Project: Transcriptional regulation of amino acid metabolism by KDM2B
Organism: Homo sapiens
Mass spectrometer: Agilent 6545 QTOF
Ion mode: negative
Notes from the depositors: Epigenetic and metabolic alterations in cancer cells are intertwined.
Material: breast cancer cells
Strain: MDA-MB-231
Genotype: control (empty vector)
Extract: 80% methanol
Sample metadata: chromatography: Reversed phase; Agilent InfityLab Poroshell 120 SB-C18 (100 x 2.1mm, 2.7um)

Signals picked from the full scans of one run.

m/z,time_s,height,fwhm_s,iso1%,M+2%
345.1689,907,9.1e4,4,18,-
351.1850,907,4.8e4,12,-,-
595.0211,907,4.5e4,11,-,-
463.0017,907,4.5e4,8,-,-
541.0120,907,4.3e4,7,-,-
285.2072,907,1.2e5,6,18,-
483.1085,907,6.3e4,6,40,-
431.0152,907,4.2e4,5,-,-
423.1117,907,3.9e4,3,-,-
215.1649,908,2.7e5,4,15,-
343.2129,909,2.3e5,4,20,-
287.0395,909,4.4e4,9,-,-
269.1312,910,2.7e5,7,21,-
243.1963,910,1.4e5,4,19,-
233.1546,910,3.5e5,4,15,-
498.2906,910,1.6e5,4,29,-
507.0072,910,6.0e4,23,-,-
615.0071,910,5.6e4,3,-,-
499.0028,910,5.2e4,32,-,-
687.0049,910,5.0e4,38,-,-
593.0259,910,4.7e4,24,-,-
779.0521,910,4.0e4,22,-,-
451.0025,911,5.5e4,12,-,-
617.0043,911,4.4e4,6,-,-
434.9892,911,4.4e4,3,-,-
649.0104,911,4.1e4,30,-,-
557.0053,911,4.0e4,9,-,-
725.0444,911,4.0e4,14,-,-
625.0099,911,3.8e4,12,-,-
627.0080,911,3.7e4,4,-,-
493.0910,911,1.9e5,5,31,-
539.1136,911,6.5e4,4,45,-
538.1169,911,6.2e4,5,-,-
502.9951,911,4.7e4,7,-,-
639.0279,911,3.9e4,9,-,-
621.0375,911,3.8e4,9,-,-
461.0794,912,2.5e5,4,29,32
447.0853,912,2.0e5,4,27,-
381.1073,912,6.8e4,2,29,-
525.0305,912,6.2e4,3,40,-
733.0293,912,5.9e4,43,-,-
553.1301,912,5.3e4,4,-,-
695.0344,912,4.8e4,17,-,-
638.1600,912,3.9e4,2,-,-
497.0244,913,5.5e4,12,-,-
563.0137,913,5.3e4,6,-,-
577.0308,913,4.3e4,9,-,-
851.2132,913,4.1e4,3,-,-
385.0104,913,3.7e4,7,-,-
757.0493,913,3.6e4,21,-,-
647.0133,914,4.8e4,10,-,-
557.0245,914,4.6e4,27,-,-
207.0459,914,1.0e5,256,-,-
315.2544,914,9.9e4,11,-,-
575.0151,914,4.8e4,20,-,-
540.9917,914,4.7e4,12,-,-
585.0184,915,5.1e4,8,-,-
435.0082,915,4.5e4,32,-,-
571.0214,915,4.1e4,7,-,-
627.0485,915,3.9e4,7,-,-
311.2232,916,1.2e5,6,25,-
565.0119,916,5.4e4,22,-,-
589.0114,916,4.4e4,12,-,-
453.0177,916,3.7e4,10,-,-
681.0169,916,4.6e4,18,-,-
525.0176,916,4.5e4,33,-,-
102.9555,917,8.4e4,13,-,-
340.1874,917,7.9e4,4,-,-
283.1916,917,7.3e4,5,-,-
679.0215,917,4.9e4,9,-,-
355.1953,918,8.3e4,9,23,-
615.0080,918,5.5e4,18,-,-
381.0187,918,4.5e4,56,-,-
501.0364,918,4.2e4,7,-,-
611.0148,918,4.1e4,7,-,-
627.0265,918,4.0e4,3,-,-
286.9967,919,4.5e4,22,-,-
349.0562,919,7.8e4,124,-,-
247.1701,919,5.2e4,5,-,-
577.0120,919,4.5e4,4,-,-
729.0560,919,4.2e4,12,-,-
478.9962,919,3.6e4,8,-,-
345.0615,920,5.5e4,184,-,-
719.0125,920,4.4e4,49,-,-
327.2176,920,4.4e4,7,-,-
591.0274,920,3.8e4,7,-,-
215.1648,920,3.9e4,5,-,-
539.0154,920,3.8e4,30,-,-
321.2110,921,7.0e4,25,-,-
463.0226,921,5.1e4,9,-,-
348.0600,921,4.6e4,121,-,-
447.0272,921,4.0e4,7,-,-
543.0277,921,3.8e4,6,-,-
215.0416,921,6.2e4,264,-,-
419.0322,922,5.1e4,10,-,-
617.0049,922,4.1e4,6,-,-
793.0309,922,3.9e4,37,-,-
445.0113,922,3.6e4,5,-,-
469.0292,922,5.8e4,18,-,-
160.9754,922,4.9e4,22,-,-
541.0120,922,4.4e4,10,-,-
751.0190,922,4.0e4,26,-,-
409.1087,923,7.5e4,5,29,-
563.0140,924,4.8e4,5,-,-
543.0081,924,3.8e4,34,-,-
761.0258,924,3.8e4,17,-,-
545.0059,925,3.8e4,10,-,-
498.2907,925,5.0e4,4,-,-
577.0317,925,4.0e4,4,-,-
495.0074,926,3.9e4,4,-,-
579.0285,926,4.6e4,22,-,-
547.0023,926,4.4e4,4,-,-
341.1791,928,2.3e5,5,21,-
448.3072,928,1.1e5,4,32,-
563.0139,928,4.2e4,24,-,-
267.1604,929,6.4e4,4,-,-
287.2233,929,4.8e4,5,-,-
549.0185,930,3.7e4,26,-,-
305.1870,931,1.5e5,5,22,-
262.1817,931,5.4e4,4,-,-
467.0146,932,4.1e4,23,-,-
146.0111,932,4.0e4,37,-,-
453.2867,933,2.2e5,4,25,-
441.0982,933,2.2e5,4,31,-
407.2811,933,8.5e4,4,27,-
765.0366,933,4.3e4,18,-,-
679.0226,933,4.2e4,7,-,-
385.0109,933,4.1e4,18,-,-
453.0991,933,9.0e4,5,42,-
521.0048,933,4.1e4,15,-,-
595.0216,933,4.0e4,11,-,-
102.9555,934,8.3e4,29,-,-
497.0246,934,4.4e4,10,-,-
451.0024,934,4.1e4,10,-,-
607.0211,934,3.8e4,34,-,-
351.0087,934,5.6e4,6,-,-
256.1919,934,4.1e4,4,-,-
255.2330,935,6.6e4,20,-,-
215.1649,935,5.8e4,5,-,-
419.0324,935,4.1e4,9,-,-
273.1273,935,3.9e4,34,-,-
469.0940,936,3.8e5,6,35,-
293.1796,937,7.2e4,5,-,-
129.0545,938,5.5e4,19,-,-
160.9754,938,4.3e4,36,-,-
511.0015,938,4.0e4,9,-,-
451.0384,938,3.8e4,5,-,-
409.0940,939,5.6e4,3,-,-
351.0480,939,5.0e4,19,-,-
315.2547,940,1.4e5,5,17,-
234.1862,941,5.6e4,5,-,-
341.1640,942,3.0e5,4,21,28
285.2073,942,4.8e4,5,-,-
313.2392,942,1.3e5,5,27,-
681.0174,943,3.7e4,12,-,-
287.2232,943,2.3e5,7,18,-
385.0113,943,3.7e4,16,-,-
451.0025,944,3.7e4,9,-,-
797.0434,946,3.7e4,54,-,-
257.2122,947,8.5e4,5,15,-
363.0722,947,3.8e4,6,-,-
311.2232,948,5.6e4,7,-,-
459.0646,948,1.6e5,4,27,33
229.1809,949,2.8e5,4,17,-
325.1485,950,4.4e4,7,-,-
847.0394,951,4.3e4,3,-,-
497.0244,951,3.8e4,21,-,-
470.0877,952,1.6e5,4,28,-
349.1800,952,4.8e4,3,-,-
463.0225,952,3.8e4,36,-,-
291.1600,953,2.7e5,7,22,-
235.1700,953,2.3e5,3,15,-
348.1845,953,3.6e4,3,-,-
343.2129,953,3.9e4,6,-,-
206.0499,955,9.5e4,59,-,-
451.0383,956,3.7e4,7,-,-
241.1810,956,8.2e4,4,-,-
783.0261,956,3.9e4,20,-,-
315.2546,959,2.3e5,5,21,-
329.2337,959,6.2e4,11,-,-
327.2178,960,5.4e4,5,-,-
251.9690,962,5.6e4,89,-,-
252.9672,962,3.7e4,6,-,-
291.1600,963,2.7e5,6,21,-
102.9555,963,7.9e4,3,-,-
286.9966,964,4.7e4,31,-,-
333.1352,964,1.1e5,3,-,-
313.2392,964,8.6e4,14,-,-
371.1721,964,4.1e4,5,-,-
307.1585,967,1.3e5,6,-,-
311.2232,967,7.2e4,6,27,-
146.0303,967,3.6e4,10,-,-
439.1189,967,2.4e5,5,31,-
206.0499,969,9.8e4,9,-,-
129.0545,969,6.1e4,12,-,-
355.1951,969,4.0e4,5,-,-
273.1271,970,5.6e4,4,-,-
201.0219,970,5.0e4,249,-,-
347.0527,970,3.7e4,9,-,-
291.0658,971,1.5e5,9,-,-
